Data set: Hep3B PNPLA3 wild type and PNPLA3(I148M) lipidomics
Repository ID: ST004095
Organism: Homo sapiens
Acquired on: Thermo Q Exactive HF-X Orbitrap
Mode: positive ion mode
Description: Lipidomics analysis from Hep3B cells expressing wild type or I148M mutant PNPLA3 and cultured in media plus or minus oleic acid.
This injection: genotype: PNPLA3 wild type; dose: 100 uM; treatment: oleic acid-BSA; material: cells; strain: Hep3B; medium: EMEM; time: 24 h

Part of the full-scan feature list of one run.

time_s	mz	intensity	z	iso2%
1176	917.698	6.1e6	1	28
1176	571.472	3.4e6	-	-
1176	878.313	2.4e6	-	-
1176	904.672	2.3e6	-	-
1176	888.973	2.3e6	-	-
1176	879.741	2.3e6	1	-
1176	938.817	2.2e6	-	-
1176	572.475	2.1e6	-	-
1176	854.731	1.9e6	-	-
1176	1754.447	1.8e6	1	66
1176	1697.459	1.7e6	-	-
1176	889.961	1.7e6	-	-
1176	905.687	1.6e6	-	-
1176	1267.159	1.5e6	-	-
1176	1781.463	1.5e6	-	-
1176	1478.005	1.4e6	-	-
1176	920.820	1.2e6	1	-
1176	217.690	9.2e5	-	-
1177	1749.491	5.5e6	1	92
1177	1775.504	3.9e6	1	94
1177	597.487	2.6e6	1	-
1177	1801.520	1.6e6	1	-
1177	929.747	1.4e6	-	-
1177	224.188	1.1e6	-	-
1178	943.715	1.9e6	-	-
1178	960.799	1.5e6	-	-
1178	419.315	1.1e6	-	-
1178	683.608	4.8e6	-	-
1178	1673.459	4.6e6	1	-
1178	1647.445	2.4e6	1	-
1178	979.815	2.1e6	-	-
1178	905.758	1.8e6	-	-
1178	651.534	1.6e6	-	-
1178	1706.435	1.3e6	-	-
1178	626.521	9.4e5	-	-
1179	876.763	7.5e6	1	30
1180	841.668	5.6e6	1	-
1180	605.541	1.5e6	-	-
1181	850.756	5.3e6	1	-
1181	821.175	2.2e6	-	-
